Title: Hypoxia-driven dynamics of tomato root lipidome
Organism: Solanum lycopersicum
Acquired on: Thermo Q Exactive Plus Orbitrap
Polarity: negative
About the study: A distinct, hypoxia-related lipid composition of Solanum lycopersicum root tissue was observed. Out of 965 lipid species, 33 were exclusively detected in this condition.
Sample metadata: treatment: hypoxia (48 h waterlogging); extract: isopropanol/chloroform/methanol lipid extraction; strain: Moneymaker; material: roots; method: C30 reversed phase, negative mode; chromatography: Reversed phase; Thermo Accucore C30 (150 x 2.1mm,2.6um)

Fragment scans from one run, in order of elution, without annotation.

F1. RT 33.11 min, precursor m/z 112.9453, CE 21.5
mass/charge	59.0487	68.9942
RelativeIntensity	2	100

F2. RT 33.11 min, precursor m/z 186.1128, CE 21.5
mass/charge	58.9950	96.0348	112.9839	117.0652	125.0959	142.0945	142.8971	157.1047	158.8921	186.1126
RelativeIntensity	2	2	2	1	58	2	11	2	18	100

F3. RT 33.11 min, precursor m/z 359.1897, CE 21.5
mass/charge	52.9715	68.9928	112.9841	171.9515	233.1656	295.1817
RelativeIntensity	4	100	11	4	16	10

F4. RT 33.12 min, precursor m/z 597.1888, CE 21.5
mass/charge	71.0440	100.9324	112.9842	115.9194	158.9744	243.2376	340.8055	524.0179
RelativeIntensity	15	17	11	54	100	3	3	3

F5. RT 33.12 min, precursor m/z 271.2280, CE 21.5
mass/charge	68.9942	112.9842	177.8448	226.9787	271.2278
RelativeIntensity	4	100	2	3	76

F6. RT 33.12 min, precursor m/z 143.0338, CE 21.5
mass/charge	61.9869	99.0434	113.9246	143.0343
RelativeIntensity	70	100	79	66

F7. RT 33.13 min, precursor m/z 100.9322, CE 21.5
mass/charge	57.0329	100.9320
RelativeIntensity	3	100

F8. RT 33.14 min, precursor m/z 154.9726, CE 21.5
mass/charge	58.9899	60.9856	68.9942	101.0371	112.9842	154.9729
RelativeIntensity	11	26	19	2	100	3

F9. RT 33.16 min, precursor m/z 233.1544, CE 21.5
mass/charge	112.9842	137.0028	138.9988	157.8840	158.8829	158.8922	159.0651	159.8926	188.9422	200.8654	200.9393	201.8642	201.9400	233.1522
RelativeIntensity	11	3	33	6	2	5	3	8	6	4	24	3	21	100

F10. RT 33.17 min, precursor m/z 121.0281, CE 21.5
mass/charge	58.8284	61.9871	70.8246	94.0284	98.2818	116.3430	121.0281
RelativeIntensity	2	2	12	4	2	2	100

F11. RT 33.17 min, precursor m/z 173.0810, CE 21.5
mass/charge	59.0122	70.9793	76.9574	78.9530	111.0802	112.0833	112.9842	127.1112	129.0547	129.0908	129.8777	155.0335	156.8937	173.0809
RelativeIntensity	6	10	3	7	48	2	9	3	3	7	2	2	3	100

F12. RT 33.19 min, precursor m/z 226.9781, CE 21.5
mass/charge	68.9942	112.9842
RelativeIntensity	8	100
